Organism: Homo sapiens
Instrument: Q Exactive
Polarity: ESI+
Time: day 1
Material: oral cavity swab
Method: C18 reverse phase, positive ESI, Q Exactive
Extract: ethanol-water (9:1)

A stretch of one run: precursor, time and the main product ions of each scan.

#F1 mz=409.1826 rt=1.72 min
123.044 (1), 203.052 (1), 391.194 (17), 392.199 (3), 409.182 (100)

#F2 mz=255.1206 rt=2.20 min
71.049 (10), 81.070 (5), 85.065 (7), 99.044 (8), 101.060 (5), 107.086 (8), 109.065 (8), 113.060 (6), 119.086 (7), 123.080 (5), 125.096 (7), 133.028 (5), 133.101 (7), 135.080 (5), 149.096 (6), 151.112 (5), 173.132 (6), 177.091 (6), 191.143 (5), 195.101 (7), 209.153 (6), 219.103 (5), 219.138 (11), 221.117 (5), 237.112 (8), 237.149 (10), 239.128 (6), 255.120 (100)

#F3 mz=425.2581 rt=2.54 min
71.049 (43), 81.070 (39), 85.065 (50), 89.060 (51), 93.070 (41), 95.049 (60), 95.086 (52), 97.065 (39), 99.044 (100), 107.086 (75), 109.065 (86), 111.080 (51), 119.086 (39), 121.101 (41), 123.080 (80), 125.096 (91), 127.075 (53), 127.112 (39), 135.080 (56), 137.096 (42), 149.096 (51), 151.075 (38), 153.091 (67), 165.091 (57), 183.101 (38), 283.152 (42), 309.165 (48), 351.215 (63)

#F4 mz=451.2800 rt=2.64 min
81.070 (6), 83.086 (5), 85.065 (4), 93.070 (5), 95.049 (4), 95.086 (7), 97.101 (4), 99.044 (7), 107.086 (5), 109.065 (5), 111.081 (6), 123.080 (8), 125.096 (11), 133.101 (4), 149.096 (4), 151.075 (5), 153.091 (6), 175.097 (4), 189.112 (4), 191.105 (4), 213.112 (6), 227.128 (4), 231.122 (6), 245.138 (6), 335.146 (6), 335.183 (9), 433.266 (4), 451.276 (100)

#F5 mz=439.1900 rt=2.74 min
67.055 (5), 71.049 (5), 79.054 (5), 81.070 (9), 89.060 (5), 93.070 (7), 95.049 (7), 95.086 (12), 97.065 (6), 97.101 (6), 99.044 (10), 107.086 (10), 109.065 (10), 109.101 (6), 111.081 (6), 121.101 (6), 123.080 (9), 125.096 (15), 127.076 (5), 135.081 (6), 137.096 (5), 149.096 (8), 151.076 (6), 153.091 (6), 165.091 (5), 183.102 (5), 195.063 (11), 439.189 (100)

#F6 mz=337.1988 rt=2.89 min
81.070 (4), 83.049 (4), 85.065 (3), 93.070 (4), 95.049 (3), 95.086 (5), 99.044 (5), 99.081 (3), 105.034 (3), 107.086 (5), 109.065 (5), 109.101 (3), 111.081 (3), 119.086 (3), 121.101 (3), 123.081 (5), 125.096 (5), 133.101 (4), 135.081 (4), 145.101 (3), 149.096 (3), 151.075 (3), 153.091 (3), 163.111 (3), 209.117 (3), 301.180 (3), 319.191 (5), 337.198 (100)

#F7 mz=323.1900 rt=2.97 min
71.049 (59), 81.070 (82), 83.049 (82), 85.065 (53), 93.070 (99), 95.049 (72), 95.086 (96), 97.065 (52), 99.044 (100), 99.080 (66), 105.070 (50), 107.086 (90), 109.065 (83), 119.086 (51), 121.101 (50), 123.080 (70), 125.096 (75), 133.101 (64), 135.081 (91), 137.096 (53), 139.076 (56), 149.060 (50), 149.096 (66), 153.091 (77), 165.091 (54), 167.070 (89), 287.164 (79), 305.174 (95)

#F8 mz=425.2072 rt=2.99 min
59.050 (8), 71.049 (10), 81.070 (15), 85.065 (9), 93.070 (15), 95.049 (10), 95.086 (17), 97.065 (10), 99.044 (19), 107.086 (19), 109.065 (16), 109.101 (11), 111.080 (14), 119.086 (9), 121.101 (12), 123.080 (14), 125.096 (18), 127.076 (11), 127.112 (8), 133.101 (9), 135.080 (14), 149.096 (15), 153.091 (12), 163.112 (10), 165.091 (12), 183.102 (10), 209.116 (9), 425.207 (100)

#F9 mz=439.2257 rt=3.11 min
81.070 (17), 83.086 (22), 93.070 (19), 95.086 (25), 97.065 (12), 99.044 (20), 101.060 (11), 107.086 (24), 109.065 (15), 109.101 (16), 111.080 (18), 119.085 (12), 121.101 (14), 123.080 (16), 125.096 (21), 127.075 (11), 133.101 (15), 135.081 (11), 135.117 (13), 145.101 (13), 149.096 (17), 153.091 (11), 163.112 (22), 209.115 (24), 213.112 (17), 227.128 (24), 265.141 (13), 439.229 (100)

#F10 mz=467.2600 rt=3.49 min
71.049 (7), 81.070 (11), 89.060 (8), 93.070 (10), 95.049 (6), 95.086 (13), 97.065 (7), 99.044 (17), 107.086 (13), 109.065 (12), 109.101 (11), 111.080 (7), 113.060 (7), 119.086 (8), 121.101 (9), 123.080 (10), 125.096 (11), 127.112 (7), 133.101 (7), 135.080 (8), 145.101 (7), 149.096 (8), 151.112 (7), 163.112 (7), 165.091 (8), 183.101 (8), 223.132 (12), 467.260 (100)

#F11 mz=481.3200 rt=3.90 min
71.086 (18), 81.070 (35), 89.060 (29), 93.070 (34), 95.049 (18), 95.086 (47), 97.101 (23), 99.044 (34), 107.086 (38), 109.065 (20), 109.101 (35), 119.086 (19), 121.102 (27), 123.081 (25), 125.096 (42), 127.112 (19), 133.101 (25), 135.081 (21), 145.101 (20), 147.117 (18), 149.096 (19), 151.112 (20), 153.091 (18), 159.117 (18), 165.091 (20), 183.102 (21), 209.118 (20), 481.323 (100)

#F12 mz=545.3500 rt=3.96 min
59.050 (39), 67.055 (43), 71.086 (44), 81.070 (64), 83.086 (45), 89.060 (87), 93.070 (68), 95.086 (83), 97.101 (58), 99.044 (57), 99.081 (42), 107.086 (75), 109.065 (39), 109.101 (70), 111.080 (40), 119.085 (35), 121.101 (39), 123.081 (59), 125.096 (97), 133.086 (40), 141.091 (38), 151.112 (36), 153.091 (36), 184.073 (38), 189.113 (44), 227.128 (94), 245.138 (40), 545.356 (100)

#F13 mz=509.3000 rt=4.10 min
71.049 (10), 71.086 (11), 81.070 (15), 89.060 (15), 93.070 (14), 95.086 (20), 99.044 (12), 99.080 (9), 107.086 (16), 109.065 (9), 109.101 (18), 111.080 (10), 119.086 (12), 121.101 (12), 123.080 (11), 125.096 (17), 127.112 (13), 133.101 (11), 135.117 (8), 145.101 (9), 147.117 (10), 149.096 (10), 155.107 (9), 163.112 (13), 165.128 (8), 259.169 (14), 287.164 (21), 509.303 (100)

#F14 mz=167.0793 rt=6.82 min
87.044 (59), 124.087 (100), 125.071 (9), 125.082 (15), 125.091 (7), 167.080 (25)

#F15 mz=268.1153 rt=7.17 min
87.044 (43), 90.977 (64), 98.984 (4), 101.060 (53), 158.964 (19), 172.097 (63), 173.101 (6), 186.113 (100), 187.116 (11), 194.079 (5), 208.094 (6), 268.115 (25)

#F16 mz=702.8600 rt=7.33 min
59.050 (8), 90.977 (46), 158.964 (62), 226.952 (100), 362.927 (15)

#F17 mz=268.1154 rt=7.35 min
87.044 (44), 90.977 (75), 98.984 (5), 101.060 (54), 132.987 (4), 158.964 (20), 172.097 (69), 173.100 (6), 186.113 (100), 187.116 (10), 194.079 (4), 268.115 (25)

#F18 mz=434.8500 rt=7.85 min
50.043 (5), 90.977 (100), 101.123 (6), 102.092 (11), 106.987 (5), 220.935 (54), 228.276 (7), 232.928 (8), 248.901 (7), 288.923 (8), 431.824 (7)
